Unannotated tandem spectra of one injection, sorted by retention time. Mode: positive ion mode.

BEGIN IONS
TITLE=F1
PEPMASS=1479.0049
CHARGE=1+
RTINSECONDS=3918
600.681 4
601.560 14
602.538 28
603.540 24
604.555 16
857.558 4
859.553 5
861.645 3
874.513 7
875.511 29
876.631 70
877.570 100
878.527 59
879.545 34
880.576 11
881.508 3
891.566 3
1461.382 3
END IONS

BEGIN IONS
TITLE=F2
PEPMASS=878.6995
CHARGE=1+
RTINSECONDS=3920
183.979 100
592.512 3
604.642 2
737.793 7
818.770 6
819.645 15
835.743 13
END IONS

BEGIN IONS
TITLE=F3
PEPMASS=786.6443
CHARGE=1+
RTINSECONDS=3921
184.004 100
184.863 3
227.792 2
420.812 3
448.273 7
505.195 11
513.960 3
648.723 12
712.359 7
724.638 10
750.539 4
763.024 12
768.485 5
END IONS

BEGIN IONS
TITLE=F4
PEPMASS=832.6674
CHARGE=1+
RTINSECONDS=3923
125.000 3
184.073 100
185.077 12
186.077 10
187.082 2
690.644 2
691.649 16
END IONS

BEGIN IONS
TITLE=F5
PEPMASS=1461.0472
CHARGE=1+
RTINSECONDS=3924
544.551 49
550.630 32
601.591 37
720.550 37
748.382 46
835.531 36
859.483 100
860.630 73
861.640 64
862.726 37
868.459 39
869.428 32
872.683 57
885.498 56
1270.068 36
1443.323 85
1444.829 33
1461.044 34
END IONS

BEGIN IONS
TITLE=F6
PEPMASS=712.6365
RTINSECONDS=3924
411.436 16
412.400 41
413.315 37
425.478 9
426.455 17
437.408 8
438.373 27
439.393 44
440.325 44
441.483 31
465.509 14
466.439 33
467.441 25
550.647 42
551.536 100
653.528 8
694.715 42
695.681 24
END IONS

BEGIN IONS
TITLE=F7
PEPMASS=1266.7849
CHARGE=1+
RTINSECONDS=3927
286.986 19
683.701 14
689.306 34
825.821 38
885.969 17
1011.962 19
1087.394 19
1142.401 21
1144.965 21
1185.688 14
1191.123 14
1193.078 16
1211.608 29
1212.413 17
1239.781 24
1240.382 15
1249.187 23
1250.152 100
END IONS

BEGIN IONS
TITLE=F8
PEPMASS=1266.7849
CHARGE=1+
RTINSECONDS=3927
504.331 37
647.297 58
699.845 88
774.980 28
795.412 17
873.371 18
985.114 15
1008.473 48
1037.961 39
1080.802 41
1140.958 16
1205.194 88
1210.647 80
1211.930 68
1248.254 15
1249.153 62
1257.544 100
END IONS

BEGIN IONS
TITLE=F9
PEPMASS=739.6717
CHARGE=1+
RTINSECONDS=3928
203.128 3
237.215 3
285.274 5
433.390 3
448.445 4
453.494 100
482.704 3
538.763 9
575.599 3
593.738 32
615.683 16
619.635 9
630.029 5
641.456 3
661.392 4
678.581 13
681.553 6
721.686 9
END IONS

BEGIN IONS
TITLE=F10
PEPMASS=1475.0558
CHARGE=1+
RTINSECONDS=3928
599.488 11
600.636 16
601.519 34
602.621 15
855.543 10
857.668 13
871.673 19
873.587 60
874.562 58
875.509 100
876.670 39
877.686 14
879.527 7
899.411 23
961.896 9
1448.544 8
1456.268 10
1457.281 10
END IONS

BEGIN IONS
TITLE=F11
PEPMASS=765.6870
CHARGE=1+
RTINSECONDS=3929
97.009 4
97.102 5
146.982 76
184.073 38
185.077 10
190.158 4
311.845 5
327.174 24
345.183 6
432.428 5
444.831 5
462.201 5
487.878 4
507.486 6
619.603 22
626.589 4
641.577 14
667.471 100
END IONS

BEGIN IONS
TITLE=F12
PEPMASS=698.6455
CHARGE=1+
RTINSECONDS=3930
272.332 5
298.346 7
311.241 6
325.748 6
369.113 7
395.325 6
410.276 5
412.397 5
441.505 22
481.521 5
514.533 6
561.642 6
600.607 6
624.743 6
654.827 6
679.997 13
680.768 100
681.521 6
END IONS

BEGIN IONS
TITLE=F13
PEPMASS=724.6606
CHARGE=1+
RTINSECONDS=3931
249.147 4
311.214 8
364.251 100
441.325 7
468.520 6
481.462 5
583.608 6
612.614 4
623.606 7
634.692 5
680.627 4
681.623 51
682.867 10
688.543 6
689.769 6
706.681 50
707.551 14
716.465 5
END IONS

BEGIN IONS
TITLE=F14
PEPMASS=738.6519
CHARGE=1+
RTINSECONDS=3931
377.028 7
425.489 15
453.533 6
465.540 9
466.465 15
513.521 13
537.544 100
541.787 7
580.767 7
591.767 10
592.719 6
593.878 13
613.356 7
614.771 22
640.750 8
681.554 7
691.785 7
720.441 37
END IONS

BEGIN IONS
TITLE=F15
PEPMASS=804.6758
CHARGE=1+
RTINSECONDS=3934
183.998 100
185.013 27
186.072 9
END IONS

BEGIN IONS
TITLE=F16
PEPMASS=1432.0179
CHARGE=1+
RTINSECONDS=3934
439.786 32
549.617 20
575.710 27
576.681 21
589.567 26
604.776 21
684.330 32
815.070 40
827.656 35
830.507 19
871.660 64
995.923 32
1158.920 22
1219.950 46
1304.327 40
1371.571 55
1413.775 100
1414.436 28
END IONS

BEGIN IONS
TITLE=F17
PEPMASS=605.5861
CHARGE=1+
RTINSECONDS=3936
135.073 19
163.116 12
179.172 8
191.179 10
239.754 8
247.163 9
249.310 12
265.156 100
266.195 58
267.236 41
285.331 8
321.231 20
322.336 13
323.314 19
363.227 12
441.440 12
443.927 9
587.435 22
END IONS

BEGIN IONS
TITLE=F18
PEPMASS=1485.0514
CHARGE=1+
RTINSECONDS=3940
515.284 27
581.103 22
601.567 100
605.530 28
841.707 23
871.622 34
882.414 37
883.707 62
896.740 25
897.673 47
911.323 42
1167.822 25
1405.826 24
1424.348 43
1459.505 48
1466.317 23
1467.146 44
1477.038 24
END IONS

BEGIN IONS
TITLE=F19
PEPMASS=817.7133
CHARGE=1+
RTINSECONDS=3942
184.099 100
376.766 18
533.868 27
534.529 11
561.522 13
563.359 15
589.458 26
613.716 8
671.914 36
689.786 20
692.008 13
693.769 21
751.548 14
762.303 10
773.481 39
775.454 13
799.818 46
END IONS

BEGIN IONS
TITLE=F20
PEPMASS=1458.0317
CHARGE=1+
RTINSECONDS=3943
575.686 52
604.887 53
606.647 46
836.564 37
839.521 37
857.472 39
879.543 51
880.769 98
881.679 74
1315.834 40
1357.088 34
1393.256 48
1397.875 36
1411.452 35
1421.720 39
1425.446 59
1440.102 100
1456.054 41
END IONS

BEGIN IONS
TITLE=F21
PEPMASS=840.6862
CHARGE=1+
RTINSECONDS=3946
183.949 85
341.199 10
472.258 35
485.330 12
491.420 14
555.300 11
559.565 10
585.397 19
605.213 12
656.654 20
695.905 12
717.870 10
757.077 12
781.737 100
795.998 18
822.853 29
823.876 20
831.850 12
END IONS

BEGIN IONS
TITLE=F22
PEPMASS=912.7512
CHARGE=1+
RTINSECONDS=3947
247.013 29
436.515 31
488.365 62
489.400 60
506.612 65
574.421 71
598.680 41
615.421 85
616.884 60
631.487 33
644.114 44
853.774 47
862.976 65
868.909 51
894.083 56
895.020 100
895.916 37
904.687 66
END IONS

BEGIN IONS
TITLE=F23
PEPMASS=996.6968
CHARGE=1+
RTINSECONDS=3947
114.089 7
115.911 6
135.143 6
144.014 6
147.844 5
184.073 100
220.747 8
303.021 6
428.225 6
459.751 7
460.015 6
503.102 7
605.650 6
672.737 7
892.934 7
936.780 7
978.925 8
996.710 13
END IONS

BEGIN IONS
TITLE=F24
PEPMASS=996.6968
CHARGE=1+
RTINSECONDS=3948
233.244 34
311.256 21
584.594 69
744.526 63
745.563 91
787.643 45
830.636 32
855.896 22
871.143 30
884.615 55
935.103 19
940.359 88
950.145 22
957.522 35
960.648 34
969.070 26
977.541 23
979.266 100
END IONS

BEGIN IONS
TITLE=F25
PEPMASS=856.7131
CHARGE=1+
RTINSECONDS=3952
184.045 100
185.101 19
186.125 7
257.059 7
439.518 8
505.757 7
574.560 6
590.677 8
600.684 10
657.846 6
670.095 6
673.592 6
715.843 81
751.951 7
811.004 9
820.906 9
838.834 39
843.106 10
END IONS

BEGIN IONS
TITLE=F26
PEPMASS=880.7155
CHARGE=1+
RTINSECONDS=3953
183.984 100
185.038 11
186.065 4
368.275 3
593.573 3
642.439 3
689.839 3
697.477 3
739.741 18
820.903 4
821.852 18
837.669 5
838.432 4
848.738 4
853.066 3
862.170 5
862.909 13
871.286 6
END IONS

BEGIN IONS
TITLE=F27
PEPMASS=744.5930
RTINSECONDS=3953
184.002 100
225.109 2
480.377 3
504.418 4
603.582 18
684.589 5
685.522 4
725.970 8
726.827 15
END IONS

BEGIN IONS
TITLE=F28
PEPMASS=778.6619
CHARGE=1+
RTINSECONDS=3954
184.034 99
185.013 29
186.010 19
211.120 8
283.344 5
437.166 8
536.368 6
562.221 8
578.554 6
595.578 8
610.601 9
654.770 49
669.281 5
678.462 8
680.629 7
751.581 5
761.669 8
778.661 100
END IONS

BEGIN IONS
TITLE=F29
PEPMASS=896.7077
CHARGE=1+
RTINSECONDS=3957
184.091 62
425.392 20
502.450 21
589.797 40
613.790 54
623.306 26
639.533 40
723.707 56
796.335 35
812.729 22
819.635 33
821.731 25
853.368 100
854.040 33
854.901 21
862.079 23
877.970 32
878.814 46
END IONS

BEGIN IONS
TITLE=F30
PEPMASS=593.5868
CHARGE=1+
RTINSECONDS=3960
113.040 12
141.107 36
169.198 32
183.202 32
197.253 38
211.222 31
225.226 30
239.259 36
263.323 10
281.277 72
309.364 29
311.331 10
319.348 34
337.360 100
342.175 8
365.402 10
575.501 18
576.610 16
END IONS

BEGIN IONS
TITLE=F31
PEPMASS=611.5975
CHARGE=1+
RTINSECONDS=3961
280.990 9
284.278 18
285.064 18
313.236 21
355.078 64
356.082 76
357.163 100
366.270 8
373.224 14
483.391 14
548.549 8
551.829 14
555.354 38
569.605 9
576.645 16
579.606 19
593.541 96
594.385 39
END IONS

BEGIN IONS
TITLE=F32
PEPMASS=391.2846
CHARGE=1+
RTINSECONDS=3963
123.120 10
132.955 26
176.821 11
195.021 19
209.045 51
232.116 26
289.355 38
297.199 64
307.077 48
355.345 11
356.197 19
363.231 56
373.254 100
374.420 17
383.185 44
END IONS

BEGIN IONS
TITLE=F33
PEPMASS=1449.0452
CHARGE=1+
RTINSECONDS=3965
575.403 47
681.606 63
846.537 33
848.484 68
856.464 30
872.539 35
873.623 45
876.580 43
893.829 52
899.684 32
1083.929 45
1269.255 37
1270.734 27
1332.217 100
1385.567 40
1390.981 58
1430.222 67
1432.580 43
END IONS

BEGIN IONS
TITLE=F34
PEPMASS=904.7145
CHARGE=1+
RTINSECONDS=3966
184.023 100
554.584 3
591.582 3
592.613 12
631.844 3
721.621 12
763.841 7
773.692 3
781.706 3
822.245 3
828.326 2
843.429 3
844.603 6
845.745 22
861.555 3
867.808 5
886.154 4
886.979 3
END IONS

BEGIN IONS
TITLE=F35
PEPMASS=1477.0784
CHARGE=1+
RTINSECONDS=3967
601.549 40
602.458 26
603.590 7
604.784 4
855.568 3
857.552 4
858.333 3
860.512 3
873.535 11
874.543 11
875.549 100
876.561 77
877.453 27
878.503 11
901.480 2
END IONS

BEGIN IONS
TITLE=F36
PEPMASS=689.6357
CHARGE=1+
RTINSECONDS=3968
247.202 16
265.232 87
266.234 29
321.271 24
331.380 10
332.371 18
349.381 70
350.358 100
351.348 39
377.382 11
405.395 31
406.389 59
407.382 23
614.699 35
615.688 44
632.743 11
633.769 11
671.687 12
END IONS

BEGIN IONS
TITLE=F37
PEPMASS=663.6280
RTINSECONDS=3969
265.304 3
266.301 6
313.346 2
339.353 8
350.428 3
395.381 4
551.471 9
552.521 4
571.657 2
589.742 4
607.453 100
608.491 25
645.641 35
646.647 4
END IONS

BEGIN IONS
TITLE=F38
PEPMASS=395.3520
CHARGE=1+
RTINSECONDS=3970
97.076 4
109.144 3
111.103 6
123.162 4
135.087 12
137.122 5
149.072 7
151.088 4
153.167 4
163.087 5
177.125 5
181.148 4
207.138 4
223.111 8
303.320 35
321.292 100
377.451 21
386.941 3
END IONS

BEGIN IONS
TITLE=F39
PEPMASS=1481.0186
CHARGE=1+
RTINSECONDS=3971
589.500 4
596.351 5
601.617 11
602.622 26
603.606 37
604.677 31
605.675 18
606.508 7
680.554 5
859.606 8
875.703 9
876.649 46
877.582 72
878.608 100
879.567 81
880.614 58
881.578 10
893.553 12
END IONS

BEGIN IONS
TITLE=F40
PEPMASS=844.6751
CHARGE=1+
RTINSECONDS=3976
176.099 8
184.104 100
462.564 9
463.345 6
464.381 18
532.462 10
546.282 18
558.880 11
563.777 6
593.437 13
605.579 6
606.506 11
661.620 6
703.564 10
723.029 7
766.831 7
785.707 37
826.831 20
END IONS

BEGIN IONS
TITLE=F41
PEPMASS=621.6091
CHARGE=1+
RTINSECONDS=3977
137.112 9
151.155 8
248.284 7
282.352 12
299.350 6
346.379 52
356.962 7
363.434 40
364.363 100
365.361 77
375.450 8
380.470 9
392.485 16
393.407 11
565.378 6
603.657 11
604.665 7
621.601 82
END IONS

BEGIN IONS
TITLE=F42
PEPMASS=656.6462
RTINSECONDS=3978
255.284 5
355.228 7
383.369 6
411.407 6
439.430 21
467.539 8
485.226 4
495.573 5
509.674 3
523.311 4
543.266 4
551.404 5
598.443 4
612.536 5
621.546 58
638.782 32
639.599 100
641.028 7
END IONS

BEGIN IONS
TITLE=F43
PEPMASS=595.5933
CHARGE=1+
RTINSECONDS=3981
127.120 10
155.121 23
169.197 20
184.227 18
198.218 15
212.187 11
226.209 20
257.324 12
281.311 11
283.317 18
298.320 29
299.313 20
320.303 34
337.324 10
338.337 48
339.352 36
577.530 21
595.600 100
END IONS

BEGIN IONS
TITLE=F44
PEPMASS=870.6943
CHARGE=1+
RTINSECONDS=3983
184.013 100
504.390 3
588.714 2
606.563 3
811.353 2
842.325 5
861.380 2
END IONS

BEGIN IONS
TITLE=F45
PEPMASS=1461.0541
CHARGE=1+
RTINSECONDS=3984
639.590 34
828.692 56
875.697 77
878.623 67
886.751 63
899.616 48
1009.785 69
1107.678 56
1132.124 47
1201.176 43
1228.049 67
1329.597 60
1347.141 50
1363.491 56
1400.499 55
1434.580 47
1442.479 86
1443.155 100
END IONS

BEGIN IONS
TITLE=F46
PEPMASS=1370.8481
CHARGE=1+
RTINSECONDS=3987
664.492 66
709.786 49
765.523 70
810.702 61
825.273 47
845.632 44
979.875 57
1032.728 53
1100.141 43
1101.831 47
1231.064 90
1311.619 88
1320.489 100
1326.147 52
1330.474 44
1342.068 63
1343.321 46
1354.009 82
END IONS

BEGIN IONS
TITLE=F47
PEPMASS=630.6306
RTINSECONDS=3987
257.126 2
264.227 13
265.314 3
293.366 2
294.233 2
319.346 2
329.258 2
341.302 2
342.395 2
377.286 3
378.431 2
584.450 2
594.823 2
612.109 4
612.754 45
613.548 8
614.484 3
630.630 100
END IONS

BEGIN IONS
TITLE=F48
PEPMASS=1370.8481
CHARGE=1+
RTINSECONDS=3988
561.713 21
721.514 23
809.643 21
818.359 21
837.738 15
861.795 24
987.855 15
1047.423 15
1255.421 31
1281.923 21
1283.874 43
1310.440 25
1317.493 21
1325.818 16
1333.968 16
1339.481 15
1352.431 18
1353.253 100
END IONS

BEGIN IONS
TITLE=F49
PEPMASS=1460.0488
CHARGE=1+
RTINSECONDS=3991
601.385 25
748.747 28
758.760 26
815.660 30
854.698 42
857.544 30
861.633 47
868.465 35
871.542 26
879.403 50
885.262 54
897.490 26
1219.630 29
1384.139 26
1412.409 48
1423.996 45
1441.103 50
1442.046 100
END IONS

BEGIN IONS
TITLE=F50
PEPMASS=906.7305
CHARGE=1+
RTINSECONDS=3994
183.849 34
550.571 24
578.838 17
582.554 40
592.279 17
624.121 24
723.679 19
758.319 30
764.557 22
783.080 20
783.914 31
808.803 24
847.745 100
860.957 18
863.813 43
878.677 17
888.367 51
897.567 32
END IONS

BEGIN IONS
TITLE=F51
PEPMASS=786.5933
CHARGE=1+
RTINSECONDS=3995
184.021 100
275.026 8
281.076 5
393.378 5
490.320 5
503.293 8
522.507 5
530.648 9
624.657 8
660.728 8
672.430 5
706.402 9
731.284 5
744.656 12
745.843 7
758.628 12
768.754 20
782.718 4
END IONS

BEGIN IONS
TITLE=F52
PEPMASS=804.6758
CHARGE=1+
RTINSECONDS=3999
183.971 100
184.963 24
185.965 9
619.729 2
663.914 2
786.856 3
END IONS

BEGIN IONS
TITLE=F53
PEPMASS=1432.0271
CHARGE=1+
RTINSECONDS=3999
577.668 12
578.586 15
579.653 22
580.760 12
607.550 21
782.628 14
851.459 13
853.235 100
854.533 23
1120.960 13
1242.732 11
1284.232 14
1301.417 12
1308.226 17
1355.367 11
1388.492 15
1414.377 15
1425.784 10
END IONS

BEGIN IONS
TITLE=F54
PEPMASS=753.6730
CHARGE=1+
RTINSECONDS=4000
361.239 26
362.328 22
364.237 32
365.296 30
390.366 27
391.377 8
392.272 100
393.253 98
496.591 9
497.532 10
612.574 25
655.612 61
656.460 7
695.576 50
709.658 9
710.765 15
735.516 99
736.630 49
END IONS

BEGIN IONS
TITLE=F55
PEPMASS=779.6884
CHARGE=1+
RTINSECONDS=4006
227.122 35
342.246 17
373.424 25
374.348 27
458.273 37
467.555 19
492.363 24
524.420 74
549.683 49
656.784 30
707.286 30
711.291 39
722.420 32
723.461 43
735.826 28
737.580 36
756.483 46
763.240 100
END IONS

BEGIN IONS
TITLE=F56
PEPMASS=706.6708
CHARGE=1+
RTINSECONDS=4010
184.095 40
292.337 3
306.282 3
328.336 7
338.390 4
356.240 4
453.260 7
454.149 4
478.510 2
565.613 2
579.426 25
580.369 100
581.311 7
671.579 6
688.678 31
689.623 8
END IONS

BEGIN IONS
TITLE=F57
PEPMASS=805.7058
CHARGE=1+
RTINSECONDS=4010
125.000 3
146.981 6
184.073 100
185.077 32
186.077 32
187.080 5
623.499 2
682.649 5
END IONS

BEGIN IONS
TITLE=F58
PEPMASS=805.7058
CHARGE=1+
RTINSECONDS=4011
184.053 76
185.052 76
186.065 26
446.446 26
521.412 14
533.401 16
550.465 53
623.510 21
660.713 15
662.628 18
682.708 100
747.542 96
748.644 19
762.675 14
763.604 58
770.998 17
788.577 86
789.662 22
END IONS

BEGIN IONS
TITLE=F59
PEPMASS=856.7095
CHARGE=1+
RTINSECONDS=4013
184.077 100
185.136 6
186.150 3
402.746 2
540.603 5
553.696 3
615.693 3
668.670 2
673.787 3
705.787 2
715.672 15
739.773 4
759.919 4
772.171 4
796.692 3
825.949 3
837.535 4
838.816 8
END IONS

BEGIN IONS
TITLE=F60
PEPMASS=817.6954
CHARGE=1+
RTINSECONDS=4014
183.992 100
185.022 15
186.082 2
393.321 3
477.514 2
479.494 6
507.670 2
632.606 2
671.765 5
676.731 4
693.648 14
799.819 11
800.799 2
801.688 2
END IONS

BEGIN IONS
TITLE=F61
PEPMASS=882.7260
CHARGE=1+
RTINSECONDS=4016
184.072 100
185.059 16
599.519 11
600.525 25
601.592 8
642.515 8
699.565 15
723.938 7
741.746 13
780.682 7
822.637 32
823.778 76
829.245 7
839.518 7
852.719 12
864.800 70
873.437 15
879.788 9
END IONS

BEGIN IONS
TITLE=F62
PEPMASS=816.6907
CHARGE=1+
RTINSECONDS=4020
183.990 100
185.005 5
392.321 3
393.310 5
478.390 3
675.709 13
757.611 3
798.775 14
END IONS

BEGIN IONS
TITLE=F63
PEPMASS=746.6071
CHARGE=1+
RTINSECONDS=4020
183.998 100
185.053 18
387.473 2
508.824 3
603.507 19
605.538 2
606.865 3
704.609 4
728.673 4
729.924 5
746.598 13
END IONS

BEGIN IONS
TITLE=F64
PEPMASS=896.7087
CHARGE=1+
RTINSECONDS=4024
183.991 100
207.971 9
464.541 7
488.361 8
490.416 20
492.468 19
549.611 8
601.612 10
614.526 13
615.859 7
689.758 24
711.745 15
798.841 14
809.770 7
836.823 9
837.717 23
877.944 15
879.163 20
END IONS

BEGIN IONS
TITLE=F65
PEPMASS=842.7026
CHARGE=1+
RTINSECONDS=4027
184.011 100
308.315 5
503.231 6
504.166 4
560.260 4
587.339 8
602.327 7
620.032 4
637.682 6
719.709 5
729.604 6
730.836 5
812.185 7
814.546 5
823.986 15
824.670 6
825.561 5
833.039 17
END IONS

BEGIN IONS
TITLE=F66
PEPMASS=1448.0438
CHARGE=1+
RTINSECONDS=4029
573.600 61
574.555 54
601.711 66
847.655 100
848.659 99
849.518 73
850.650 44
869.265 59
873.596 92
875.584 72
876.503 92
899.014 64
1241.581 47
1363.263 49
1388.136 62
1390.948 43
1411.615 55
1431.533 68
END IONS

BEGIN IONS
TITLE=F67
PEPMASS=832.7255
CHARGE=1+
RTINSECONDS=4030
183.987 100
185.030 21
186.006 11
187.066 3
355.014 5
549.490 4
575.424 8
576.651 12
647.637 12
649.517 4
690.703 8
691.733 100
745.482 4
772.664 5
773.589 11
797.972 4
814.707 25
815.815 13
END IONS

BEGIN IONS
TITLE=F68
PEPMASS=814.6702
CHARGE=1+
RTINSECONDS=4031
183.995 100
364.318 7
365.246 3
392.291 17
393.366 10
424.410 6
476.387 10
477.468 15
797.699 37
798.766 5
END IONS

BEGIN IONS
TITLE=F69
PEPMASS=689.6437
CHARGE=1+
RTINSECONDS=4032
239.220 11
247.247 4
265.242 12
267.310 3
321.291 5
331.393 6
349.366 27
350.360 3
351.418 3
359.411 17
377.386 100
405.391 13
406.399 3
415.498 6
433.429 46
597.736 4
615.667 13
671.865 7
END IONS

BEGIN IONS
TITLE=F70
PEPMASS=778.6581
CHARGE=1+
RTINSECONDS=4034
183.951 100
184.997 24
387.224 12
392.374 16
418.394 8
479.505 26
493.477 9
507.430 21
522.535 19
536.706 9
547.608 11
561.650 10
575.590 11
593.549 8
654.693 41
743.805 13
760.781 46
761.809 9
END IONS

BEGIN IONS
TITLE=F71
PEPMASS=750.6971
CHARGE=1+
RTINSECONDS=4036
184.073 100
185.077 24
186.078 12
338.341 2
361.273 3
387.289 6
END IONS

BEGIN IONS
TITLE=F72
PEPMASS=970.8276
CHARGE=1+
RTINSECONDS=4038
97.101 6
142.940 5
152.931 6
184.073 100
185.077 12
313.273 11
316.685 5
326.083 6
342.101 5
377.862 6
390.036 8
516.205 6
559.175 6
559.805 6
590.709 8
733.371 6
755.412 6
859.101 6
END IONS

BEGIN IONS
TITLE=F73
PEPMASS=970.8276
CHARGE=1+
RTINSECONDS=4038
574.692 24
590.605 19
630.559 26
646.638 17
669.594 19
686.320 19
687.500 19
688.574 26
742.574 16
756.788 23
907.975 22
910.643 37
911.698 16
912.821 16
930.055 25
936.148 23
952.014 100
952.749 74
END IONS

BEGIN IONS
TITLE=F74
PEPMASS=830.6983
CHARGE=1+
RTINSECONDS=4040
183.976 100
184.973 11
186.019 3
689.693 9
812.987 3
END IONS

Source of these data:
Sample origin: Homo sapiens
Mass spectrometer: LTQ Orbitrap Velos
Sample: time: 36 h; extract: MPLEx chloroform/methanol, organic phase (lipids); material: cultured lung cells, lipid extract; treatment: mock infection; method: lipidomics LC-MS/MS, positive mode, C18 column, LTQ Orbitrap Velos; strain: Calu-3
Title: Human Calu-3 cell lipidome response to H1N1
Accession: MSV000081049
